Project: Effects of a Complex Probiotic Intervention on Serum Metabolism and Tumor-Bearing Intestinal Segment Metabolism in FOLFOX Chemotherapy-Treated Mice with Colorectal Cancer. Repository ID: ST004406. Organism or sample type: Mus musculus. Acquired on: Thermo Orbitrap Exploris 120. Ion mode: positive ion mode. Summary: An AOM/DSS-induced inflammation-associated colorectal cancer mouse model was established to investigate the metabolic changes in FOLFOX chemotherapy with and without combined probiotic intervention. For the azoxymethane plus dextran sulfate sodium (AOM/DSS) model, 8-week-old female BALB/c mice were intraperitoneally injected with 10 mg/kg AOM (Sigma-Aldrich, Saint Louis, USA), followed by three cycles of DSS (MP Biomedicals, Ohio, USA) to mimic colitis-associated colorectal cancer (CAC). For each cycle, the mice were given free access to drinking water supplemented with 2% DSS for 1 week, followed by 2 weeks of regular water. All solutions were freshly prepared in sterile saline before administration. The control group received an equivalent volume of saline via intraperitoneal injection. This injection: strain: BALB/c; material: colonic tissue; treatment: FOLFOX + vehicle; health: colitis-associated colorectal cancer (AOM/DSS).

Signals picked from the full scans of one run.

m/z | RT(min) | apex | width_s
540.366 | 2.06 | 1.5e6 | 3
286.201 | 2.06 | 1.5e6 | 5
382.259 | 2.06 | 3.5e5 | 3
166.086 | 2.07 | 2.6e6 | 3
782.570 | 2.07 | 2.2e6 | 3
304.300 | 2.07 | 1.8e6 | 3
758.570 | 2.07 | 1.6e6 | 3
273.048 | 2.07 | 1.3e6 | 4
344.243 | 2.07 | 1.2e6 | 3
70.029 | 2.07 | 1.1e6 | 14
784.584 | 2.07 | 1.0e6 | 3
332.331 | 2.07 | 8.2e5 | 3
288.192 | 2.07 | 8.1e5 | 3
811.604 | 2.07 | 7.5e5 | 4
808.585 | 2.07 | 6.5e5 | 3
806.570 | 2.07 | 6.1e5 | 3
787.604 | 2.07 | 4.4e5 | 4
88.050 | 2.07 | 3.5e5 | 13
609.364 | 2.07 | 3.3e5 | 3
224.113 | 2.07 | 3.2e5 | 3
834.600 | 2.07 | 2.7e5 | 3
115.086 | 2.07 | 2.7e5 | 22
794.606 | 2.07 | 2.6e5 | 3
512.395 | 2.07 | 2.3e5 | 3
257.074 | 2.08 | 8.5e5 | 4
87.055 | 2.08 | 6.1e5 | 14
190.012 | 2.08 | 6.0e5 | 3
129.066 | 2.08 | 5.0e5 | 33
146.092 | 2.08 | 4.6e5 | 3
457.204 | 2.08 | 3.7e5 | 4
162.066 | 2.08 | 3.4e5 | 21
480.332 | 2.08 | 2.6e5 | 3
488.395 | 2.08 | 2.4e5 | 2
276.134 | 2.08 | 2.2e5 | 3
449.128 | 2.09 | 1.6e6 | 7
281.150 | 2.09 | 1.6e6 | 3
274.201 | 2.09 | 1.5e6 | 4
316.309 | 2.09 | 1.2e6 | 2
393.225 | 2.09 | 9.0e5 | 7
272.128 | 2.09 | 6.5e5 | 4
335.222 | 2.09 | 6.2e5 | 8
97.040 | 2.09 | 6.0e5 | 12
174.039 | 2.09 | 5.9e5 | 4
486.379 | 2.09 | 5.9e5 | 3
110.071 | 2.09 | 5.8e5 | 26
160.133 | 2.09 | 5.0e5 | 4
298.114 | 2.09 | 4.7e5 | 3
409.199 | 2.09 | 4.1e5 | 4
113.046 | 2.09 | 3.8e5 | 11
284.186 | 2.09 | 3.0e5 | 3
426.321 | 2.09 | 2.6e5 | 4
293.059 | 2.10 | 2.8e6 | 5
267.134 | 2.10 | 1.6e6 | 3
512.335 | 2.10 | 1.1e6 | 3
331.015 | 2.10 | 7.3e5 | 4
315.041 | 2.10 | 5.9e5 | 4
484.364 | 2.10 | 5.1e5 | 5
316.042 | 2.10 | 3.2e5 | 21
306.145 | 2.10 | 2.9e5 | 3
167.081 | 2.10 | 2.8e5 | 22
370.259 | 2.10 | 2.4e5 | 4
482.348 | 2.10 | 2.1e5 | 3
268.104 | 2.12 | 7.9e5 | 5
261.127 | 2.12 | 5.2e5 | 3
114.066 | 2.13 | 1.4e6 | 37
163.050 | 2.13 | 1.1e6 | 13
216.113 | 2.13 | 1.1e6 | 5
107.049 | 2.13 | 1.0e6 | 11
165.066 | 2.13 | 9.9e5 | 28
127.098 | 2.13 | 9.3e5 | 3
460.363 | 2.13 | 7.3e5 | 5
306.060 | 2.13 | 7.2e5 | 3
290.086 | 2.13 | 6.1e5 | 3
334.274 | 2.13 | 5.7e5 | 3
107.967 | 2.13 | 5.7e5 | 9
199.087 | 2.13 | 5.3e5 | 5
148.039 | 2.13 | 5.3e5 | 19
123.941 | 2.13 | 4.4e5 | 7
139.915 | 2.13 | 3.8e5 | 9
306.091 | 2.13 | 3.3e5 | 6
187.047 | 2.13 | 2.8e5 | 10
131.081 | 2.13 | 2.6e5 | 15
135.092 | 2.13 | 2.4e5 | 9
213.134 | 2.13 | 2.3e5 | 5
315.081 | 2.13 | 2.2e5 | 3
291.097 | 2.14 | 1.1e6 | 5
125.082 | 2.14 | 5.0e5 | 22
163.073 | 2.14 | 3.2e5 | 19
356.243 | 2.14 | 3.0e5 | 3
311.171 | 2.14 | 2.2e5 | 11
345.144 | 2.15 | 5.6e5 | 3
302.196 | 2.15 | 5.1e5 | 3
346.259 | 2.15 | 5.0e5 | 3
118.123 | 2.15 | 3.0e5 | 4
126.102 | 2.15 | 2.6e5 | 24
233.149 | 2.16 | 1.5e6 | 4
152.070 | 2.16 | 6.5e5 | 5
237.123 | 2.16 | 6.0e5 | 3
316.212 | 2.16 | 3.2e5 | 3
330.227 | 2.17 | 1.7e6 | 3
253.118 | 2.17 | 1.7e6 | 4
272.186 | 2.17 | 7.9e5 | 5
351.052 | 2.17 | 7.7e5 | 7
550.128 | 2.17 | 4.4e5 | 5
526.386 | 2.17 | 4.2e5 | 2
274.143 | 2.17 | 4.0e5 | 4
458.349 | 2.17 | 3.5e5 | 5
471.184 | 2.17 | 3.5e5 | 5
120.081 | 2.17 | 3.3e5 | 5
738.448 | 2.17 | 3.1e5 | 7
672.408 | 2.17 | 2.9e5 | 15
760.463 | 2.17 | 2.8e5 | 7
329.182 | 2.17 | 2.7e5 | 7
447.111 | 2.17 | 2.3e5 | 5
367.026 | 2.18 | 1.1e6 | 7
357.152 | 2.18 | 1.0e6 | 5
752.245 | 2.18 | 1.0e6 | 3
534.155 | 2.18 | 9.7e5 | 5
531.186 | 2.18 | 8.6e5 | 4
610.112 | 2.18 | 8.4e5 | 3
456.332 | 2.18 | 7.9e5 | 5
594.138 | 2.18 | 6.9e5 | 4
326.083 | 2.18 | 5.9e5 | 4
277.154 | 2.18 | 5.9e5 | 4
432.332 | 2.18 | 5.7e5 | 4
342.061 | 2.18 | 4.8e5 | 4
220.136 | 2.18 | 4.6e5 | 3
113.048 | 2.18 | 4.5e5 | 5
716.435 | 2.18 | 3.9e5 | 3
488.143 | 2.18 | 3.9e5 | 3
263.096 | 2.18 | 3.4e5 | 4
302.145 | 2.18 | 3.3e5 | 4
430.317 | 2.18 | 3.2e5 | 4
572.144 | 2.18 | 3.1e5 | 3
121.796 | 2.18 | 3.0e5 | 3
588.119 | 2.18 | 2.9e5 | 4
543.350 | 2.18 | 2.8e5 | 3
837.223 | 2.18 | 2.8e5 | 3
498.164 | 2.18 | 2.8e5 | 2
694.423 | 2.18 | 2.5e5 | 13
695.089 | 2.18 | 2.4e5 | 3
583.094 | 2.18 | 2.4e5 | 3
159.126 | 2.18 | 2.2e5 | 20
361.118 | 2.18 | 2.2e5 | 4
782.976 | 2.18 | 2.1e5 | 5
150.077 | 2.19 | 6.5e5 | 5
591.153 | 2.19 | 5.0e5 | 5
400.269 | 2.19 | 3.8e5 | 3
402.285 | 2.20 | 7.6e5 | 3
190.144 | 2.20 | 5.7e5 | 3
198.112 | 2.20 | 4.2e5 | 3
101.107 | 2.20 | 3.8e5 | 18
383.001 | 2.20 | 3.8e5 | 5
155.118 | 2.20 | 2.8e5 | 28
385.171 | 2.20 | 2.3e5 | 6
263.139 | 2.22 | 2.9e6 | 5
180.102 | 2.22 | 2.8e6 | 3
102.066 | 2.22 | 2.5e6 | 6
141.138 | 2.22 | 1.8e6 | 26
348.066 | 2.22 | 2.7e5 | 6
782.475 | 2.22 | 2.5e5 | 6
452.005 | 2.22 | 2.4e5 | 7
144.138 | 2.23 | 2.8e6 | 26
176.139 | 2.23 | 1.4e6 | 22
173.140 | 2.23 | 7.8e5 | 7
556.397 | 2.23 | 6.3e5 | 3
162.149 | 2.23 | 4.7e5 | 24
328.212 | 2.23 | 4.2e5 | 3
221.095 | 2.23 | 3.7e5 | 4
290.059 | 2.23 | 2.7e5 | 11
258.170 | 2.24 | 1.1e6 | 8
248.103 | 2.24 | 8.3e5 | 3
346.259 | 2.24 | 5.5e5 | 3
344.243 | 2.24 | 4.8e5 | 5
332.182 | 2.24 | 2.4e5 | 7
128.107 | 2.25 | 4.4e5 | 3
222.087 | 2.25 | 3.2e5 | 5
396.176 | 2.25 | 3.0e5 | 5
178.071 | 2.25 | 2.8e5 | 32
428.301 | 2.25 | 2.7e5 | 4
141.113 | 2.26 | 1.3e6 | 9
129.102 | 2.26 | 1.1e6 | 4
251.106 | 2.26 | 8.3e5 | 5
99.055 | 2.26 | 6.6e5 | 30
122.081 | 2.26 | 5.9e5 | 21
87.092 | 2.26 | 3.7e5 | 9
85.065 | 2.26 | 3.4e5 | 14
164.082 | 2.26 | 2.5e5 | 11
140.118 | 2.27 | 6.9e5 | 20
295.115 | 2.27 | 3.1e5 | 16
187.047 | 2.27 | 3.0e5 | 11
130.097 | 2.28 | 2.0e6 | 3
318.228 | 2.28 | 1.6e6 | 3
204.087 | 2.28 | 1.5e6 | 5
126.066 | 2.28 | 1.2e6 | 4
222.097 | 2.28 | 7.8e5 | 7
70.065 | 2.28 | 6.5e5 | 20
74.071 | 2.28 | 5.5e5 | 4
142.086 | 2.28 | 5.0e5 | 24
449.207 | 2.28 | 4.0e5 | 4
